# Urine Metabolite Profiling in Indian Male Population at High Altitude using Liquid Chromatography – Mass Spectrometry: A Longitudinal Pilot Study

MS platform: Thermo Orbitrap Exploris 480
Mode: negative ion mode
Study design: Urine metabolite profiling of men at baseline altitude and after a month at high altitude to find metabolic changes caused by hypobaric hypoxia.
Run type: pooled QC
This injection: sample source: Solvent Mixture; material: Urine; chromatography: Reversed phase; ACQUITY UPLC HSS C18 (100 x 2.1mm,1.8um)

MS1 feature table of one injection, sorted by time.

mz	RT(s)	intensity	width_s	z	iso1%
430.189	355	4.3e6	4	-	-
164.071	355	3.3e6	5	-	-
446.220	355	2.1e6	7	-	-
303.053	355	1.9e6	5	-	-
305.032	355	1.8e6	7	-	-
208.061	356	1.5e7	6	-	-
257.011	356	8.8e6	7	1	15
397.112	356	8.2e6	5	1	19
391.159	356	4.7e6	11	-	-
215.128	356	3.9e6	5	-	-
320.116	356	3.4e6	4	-	-
130.087	356	2.6e6	5	-	-
226.388	356	2.5e6	11	-	-
339.107	356	2.4e6	8	-	-
337.149	356	1.8e6	4	-	-
436.218	357	1.4e7	5	-	-
383.042	357	1.1e7	5	-	-
128.035	357	9.3e6	28	-	-
245.138	357	8.5e6	6	-	-
230.102	357	8.0e6	4	-	-
212.092	357	7.8e6	4	-	-
134.061	357	6.1e6	46	-	-
295.129	357	5.9e6	5	-	-
146.045	357	5.2e6	5	-	-
614.208	357	5.1e6	4	-	-
278.106	357	4.7e6	5	-	-
195.102	357	4.7e6	5	-	-
444.204	357	4.2e6	4	-	-
335.170	357	3.9e6	5	-	-
387.092	357	2.2e6	5	-	-
355.065	358	8.0e6	5	-	-
243.123	358	7.7e6	9	1	13
593.106	358	6.5e6	5	1	36
615.180	358	4.1e6	4	-	-
157.086	358	3.9e6	6	-	-
197.081	358	3.2e6	10	-	-
386.063	358	3.2e6	6	-	-
358.121	358	2.5e6	11	-	-
696.248	358	2.2e6	8	-	-
175.097	358	2.1e6	8	-	-
554.095	358	1.8e6	5	-	-
710.227	358	1.8e6	11	-	-
349.149	359	1.1e7	5	1	15
275.022	359	8.9e6	7	1	12
275.112	359	6.6e6	4	-	-
393.175	359	6.1e6	6	1	13
263.095	359	5.2e6	8	-	-
429.081	359	5.0e6	4	-	-
246.991	359	4.8e6	10	-	-
438.085	359	4.3e6	4	-	-
427.159	359	4.2e6	15	1	26
321.108	359	4.2e6	5	1	20
373.149	359	3.1e6	17	-	-
224.092	359	3.0e6	4	-	-
701.181	359	2.6e6	4	-	-
754.254	359	2.6e6	5	-	-
355.138	359	2.6e6	7	-	-
402.121	359	2.3e6	6	-	-
209.081	359	2.1e6	6	-	-
319.138	359	2.1e6	23	-	-
275.149	359	2.0e6	6	-	-
155.071	359	1.9e6	4	-	-
419.190	359	1.9e6	22	-	-
367.011	359	1.8e6	5	-	-
243.032	360	9.1e6	7	-	-
347.170	360	5.3e6	19	1	20
469.079	360	3.3e6	5	-	-
421.170	360	3.0e6	11	-	-
177.055	360	2.2e6	8	-	-
386.126	360	2.1e6	4	-	-
376.142	360	2.1e6	5	-	-
313.176	360	1.9e6	5	-	-
305.105	361	1.3e7	5	1	13
213.076	361	1.1e7	5	1	12
429.175	361	1.0e7	13	1	20
307.139	361	8.2e6	4	-	-
372.183	361	7.1e6	5	-	-
687.165	361	5.4e6	5	1	25
453.138	361	4.0e6	5	-	-
261.133	361	3.0e6	7	-	-
277.118	361	2.4e6	4	-	-
429.138	361	1.8e6	5	-	-
189.076	362	1.3e7	5	1	9
311.076	362	8.7e6	4	-	-
648.154	362	7.9e6	4	-	-
403.195	362	7.4e6	13	1	22
298.074	362	6.3e6	4	-	-
208.097	362	6.2e6	6	-	-
319.048	362	3.8e6	5	-	-
455.154	362	3.6e6	7	-	-
412.105	362	3.2e6	4	-	-
293.015	362	2.8e6	4	-	-
487.217	362	2.6e6	4	-	-
131.035	362	2.5e6	15	-	-
740.238	362	2.4e6	4	-	-
240.123	362	2.3e6	5	-	-
710.191	362	2.3e6	4	-	-
169.086	362	2.2e6	15	-	-
626.116	362	2.0e6	4	-	-
540.206	363	9.5e6	4	-	-
531.124	363	9.3e6	4	-	-
252.087	363	9.1e6	8	-	-
183.065	363	9.1e6	3	-	-
327.155	363	8.7e6	4	-	-
682.232	363	8.2e6	4	1	38
257.048	363	7.5e6	5	-	-
405.175	363	7.4e6	19	1	21
355.102	363	7.0e6	5	1	23
459.185	363	5.9e6	14	-	-
333.154	363	4.7e6	18	-	-
254.102	363	3.9e6	5	-	-
381.130	363	2.7e6	4	-	-
228.980	363	2.1e6	13	-	-
366.158	363	1.9e6	4	-	-
283.118	363	1.8e6	19	-	-
202.053	364	8.0e6	5	-	-
172.097	364	7.9e6	6	-	-
229.017	364	5.9e6	6	-	-
203.128	364	5.4e6	9	-	-
524.085	364	5.2e6	3	-	-
327.071	364	4.8e6	5	-	-
413.107	364	3.6e6	7	-	-
457.170	364	3.2e6	6	-	-
329.087	364	3.0e6	4	-	-
443.154	364	2.7e6	10	-	-
354.886	364	2.1e6	5	-	-
179.034	364	1.8e6	5	-	-
107.050	365	1.5e7	3	-	-
247.118	365	6.4e6	4	-	-
533.168	365	5.8e6	4	-	-
369.118	365	4.1e6	6	-	-
125.060	365	3.5e6	6	-	-
378.165	365	3.1e6	6	-	-
255.086	365	2.7e6	6	-	-
356.043	365	2.1e6	4	-	-
601.121	365	2.0e6	8	-	-
188.006	366	1.2e7	3	-	-
559.110	366	8.7e6	10	1	26
333.118	366	6.0e6	14	-	-
566.179	366	3.4e6	4	-	-
413.144	366	2.0e6	6	-	-
549.126	367	1.4e7	4	1	21
397.002	367	1.2e7	10	1	17
349.149	367	9.9e6	4	-	-
199.804	367	9.6e6	9	-	-
631.204	367	9.3e6	6	-	-
537.163	367	5.9e6	5	-	-
589.157	367	4.8e6	11	-	-
521.131	367	4.0e6	6	-	-
197.117	367	2.8e6	8	-	-
559.147	367	2.7e6	6	-	-
469.152	367	2.7e6	4	-	-
607.168	367	2.6e6	16	-	-
649.215	367	2.3e6	11	-	-
645.183	367	2.1e6	16	-	-
218.996	367	1.9e6	10	-	-
401.162	367	1.9e6	4	-	-
188.006	368	1.6e7	10	-	-
687.194	368	9.2e6	5	-	-
802.126	368	7.2e6	7	1	29
587.178	368	6.3e6	7	1	36
266.963	368	5.8e6	9	-	-
589.194	368	5.3e6	8	1	25
702.223	368	5.0e6	5	1	43
339.071	368	4.0e6	6	-	-
527.084	368	3.2e6	5	-	-
597.087	368	2.6e6	4	-	-
547.183	368	2.2e6	11	-	-
531.152	368	2.1e6	12	-	-
568.111	368	1.9e6	5	-	-
173.081	369	1.6e7	3	-	-
375.020	369	1.2e7	9	1	19
202.108	369	9.8e6	9	-	-
617.189	369	7.9e6	8	1	20
217.976	369	5.7e6	7	-	-
226.390	369	5.1e6	9	-	-
653.209	369	3.7e6	7	1	32
243.134	369	3.6e6	5	-	-
393.049	369	2.2e6	10	-	-
162.838	369	2.0e6	7	-	-
465.196	369	2.0e6	7	-	-
605.188	369	1.8e6	10	-	-
405.175	369	8.7e6	6	-	-
420.077	369	7.8e6	10	1	25
725.210	369	5.8e6	5	-	-
535.147	369	4.4e6	7	-	-
186.997	369	4.3e6	11	-	-
201.801	369	2.2e6	9	-	-
617.224	369	2.1e6	8	-	-
575.141	369	2.1e6	6	-	-
561.162	369	1.8e6	8	-	-
593.189	370	1.0e7	6	1	30
165.055	370	9.4e6	5	-	-
561.126	370	9.0e6	16	1	20
190.005	370	8.6e6	13	-	-
187.013	370	7.5e6	11	-	-
564.116	370	6.6e6	4	1	29
376.102	370	6.6e6	4	-	-
471.095	370	5.2e6	5	-	-
706.218	370	3.8e6	5	-	-
567.171	370	3.7e6	6	-	-
723.194	370	1.9e6	4	-	-
661.215	370	1.9e6	12	-	-
565.194	370	1.9e6	7	-	-
483.142	370	1.9e6	4	-	-
438.084	370	1.8e6	4	-	-
563.178	370	1.7e6	11	-	-
357.118	371	1.6e7	6	1	24
392.046	371	8.3e6	10	-	-
545.131	371	6.6e6	8	1	31
157.086	371	5.7e6	5	-	-
455.154	371	5.7e6	5	-	-
618.203	371	5.4e6	6	-	-
643.168	371	5.1e6	8	1	31
635.199	371	4.7e6	8	-	-
619.205	371	4.3e6	7	-	-
226.388	371	4.3e6	13	-	-
615.173	371	4.2e6	13	-	-
529.136	371	3.3e6	4	-	-
633.184	371	3.2e6	13	-	-
108.053	371	2.2e6	16	-	-
569.133	371	2.1e6	8	-	-
307.139	371	2.0e6	4	-	-
591.173	372	1.1e7	8	1	39
341.123	372	6.6e6	5	-	-
186.999	372	6.0e6	13	-	-
603.173	372	2.6e6	12	-	-
181.086	372	2.0e6	9	-	-
710.228	373	1.5e7	6	1	43
370.095	373	1.2e7	5	-	-
230.996	373	1.2e7	6	-	-
743.140	373	4.3e6	4	-	-
673.215	373	4.1e6	6	-	-
485.201	373	3.7e6	3	-	-
426.031	373	1.9e6	5	-	-
113.024	374	7.9e6	9	-	-
589.111	374	6.9e6	5	-	-
754.254	374	6.2e6	5	-	-
708.212	374	4.9e6	5	-	-
560.082	374	3.6e6	5	-	-
850.274	374	3.3e6	4	-	-
174.055	374	3.0e6	4	-	-
242.996	374	2.1e6	6	-	-
351.084	374	1.8e6	4	-	-
175.024	375	1.4e7	9	-	-
111.081	375	9.2e6	5	-	-
796.300	375	7.1e6	5	1	37
172.097	375	5.5e6	7	-	-
724.206	375	5.0e6	4	-	-
712.244	375	3.3e6	4	-	-
710.263	375	3.1e6	5	-	-
723.162	375	3.0e6	4	-	-
780.269	375	2.7e6	5	-	-
448.053	375	2.1e6	4	-	-
696.248	375	1.9e6	5	-	-
245.011	376	1.1e7	7	-	-
632.207	376	8.6e6	6	-	-
635.236	376	7.9e6	5	1	37
283.154	376	7.7e6	5	-	-
551.142	376	6.1e6	14	1	37
333.118	376	4.1e6	5	-	-
725.227	376	3.5e6	4	-	-
256.131	376	3.5e6	4	-	-
453.138	376	3.1e6	5	-	-
334.132	376	2.9e6	5	-	-
618.228	376	2.6e6	5	-	-
631.168	377	1.3e7	6	1	42
571.147	377	6.5e6	7	1	18
430.116	377	5.6e6	6	-	-
358.197	377	4.0e6	9	-	-
615.275	377	3.7e6	5	-	-
293.015	377	2.6e6	5	-	-
237.124	377	2.0e6	4	-	-
258.991	377	1.8e6	8	-	-
347.133	378	1.5e7	5	1	16
399.164	378	1.3e7	5	1	18
197.807	378	1.1e7	9	-	-
217.017	378	9.2e6	6	-	-
587.178	378	6.7e6	5	1	33
483.185	378	5.9e6	4	-	-
417.139	378	4.2e6	13	-	-
627.173	378	4.1e6	4	-	-
601.157	378	3.9e6	5	-	-
587.142	378	3.3e6	9	-	-
187.015	378	2.5e6	4	-	-
533.168	378	2.3e6	12	-	-
232.028	378	1.8e6	6	-	-
215.092	379	1.2e7	6	-	-
421.170	379	1.0e7	10	-	-
397.112	379	6.9e6	6	1	18
408.132	379	6.6e6	3	-	-
256.118	379	6.2e6	5	-	-
335.170	379	5.6e6	7	-	-
282.134	379	3.1e6	9	-	-
609.183	379	3.0e6	5	-	-
370.059	379	2.8e6	3	-	-
617.152	379	2.8e6	6	-	-
171.102	379	2.8e6	11	-	-
273.006	379	2.7e6	6	-	-
596.144	379	2.4e6	7	-	-
647.199	380	1.6e7	4	1	27
206.081	380	1.2e7	5	-	-
246.076	380	1.2e7	5	-	-
343.138	380	9.9e6	5	1	17
335.133	380	9.1e6	5	-	-
283.118	380	6.9e6	6	-	-
328.085	380	5.3e6	4	-	-
364.131	380	4.6e6	9	-	-
164.071	380	4.6e6	4	-	-
452.100	380	3.8e6	4	-	-
415.123	380	3.8e6	7	-	-
463.180	380	3.5e6	5	-	-
355.138	380	3.0e6	10	-	-
377.180	380	2.6e6	18	-	-
316.175	380	2.2e6	6	-	-
332.116	380	2.1e6	6	-	-
320.153	380	2.0e6	7	-	-
376.142	380	1.9e6	6	-	-
547.147	381	1.4e7	6	1	28
719.274	381	6.3e6	3	-	-
209.081	381	5.8e6	5	-	-
443.118	381	3.7e6	4	-	-
451.217	381	3.0e6	5	-	-
314.113	381	2.5e6	4	-	-
356.097	381	2.3e6	4	-	-
261.133	382	1.5e7	8	1	14
367.222	382	1.0e7	5	1	17
403.196	382	9.3e6	6	1	22
304.121	382	4.7e6	5	-	-
159.066	382	4.5e6	27	-	-
385.112	382	4.4e6	5	-	-
372.147	382	4.1e6	7	-	-
383.097	382	4.0e6	14	-	-
148.076	382	3.9e6	4	-	-
313.092	382	3.9e6	3	-	-
721.290	382	3.9e6	4	-	-
379.196	382	3.7e6	11	-	-
308.116	382	3.4e6	5	-	-
423.185	382	2.4e6	8	-	-
402.183	382	2.4e6	16	-	-
319.139	382	2.1e6	7	-	-
197.117	382	2.1e6	17	-	-
422.173	382	2.0e6	8	-	-
763.300	382	2.0e6	7	-	-
591.210	382	1.9e6	6	-	-
445.133	382	1.8e6	7	-	-
257.150	382	1.8e6	7	-	-
233.012	383	1.6e7	5	-	-
345.118	383	1.4e7	6	1	18
557.258	383	1.0e7	6	-	-
229.107	383	9.1e6	5	-	-
548.215	383	5.8e6	3	-	-
183.102	383	4.5e6	6	-	-
246.991	383	4.4e6	5	-	-
353.086	383	4.1e6	5	-	-
469.217	383	4.1e6	9	-	-
372.111	383	4.0e6	4	-	-
535.181	383	3.4e6	6	-	-
557.131	383	2.7e6	7	-	-
433.170	383	2.6e6	16	-	-
455.146	383	2.5e6	5	-	-
627.275	383	2.0e6	6	-	-
582.171	384	9.9e6	4	-	-
123.081	384	5.8e6	3	-	-
393.175	384	5.6e6	8	-	-
353.123	384	3.8e6	14	-	-
259.063	384	3.8e6	5	-	-
430.188	384	3.6e6	5	-	-
615.209	384	2.0e6	10	-	-
459.149	385	1.4e7	9	-	-
465.196	385	1.3e7	7	1	24
435.185	385	9.1e6	6	-	-
203.128	385	6.3e6	5	-	-
330.100	385	5.2e6	8	-	-
419.108	385	3.6e6	7	-	-
741.317	385	3.6e6	3	-	-
825.337	385	3.2e6	4	-	-
331.121	385	3.1e6	6	-	-
368.079	385	3.0e6	7	-	-
275.149	385	2.9e6	7	-	-
807.362	385	2.8e6	6	-	-
783.326	385	2.5e6	4	-	-
306.137	385	2.0e6	5	-	-
449.164	385	2.0e6	5	-	-
821.342	385	1.9e6	9	-	-
755.295	386	1.4e7	4	-	-
563.142	386	1.2e7	4	1	27
259.118	386	8.9e6	5	-	-
443.154	386	8.0e6	5	-	-
342.154	386	6.9e6	4	-	-
281.138	386	6.2e6	5	-	-
389.126	386	5.4e6	8	-	-
164.035	386	4.6e6	5	-	-
257.102	386	4.3e6	7	-	-
377.143	386	4.1e6	5	-	-
244.118	386	3.4e6	6	-	-
819.326	386	3.4e6	5	-	-
139.076	386	2.6e6	5	-	-
803.331	386	2.5e6	4	-	-
807.326	386	1.9e6	9	-	-
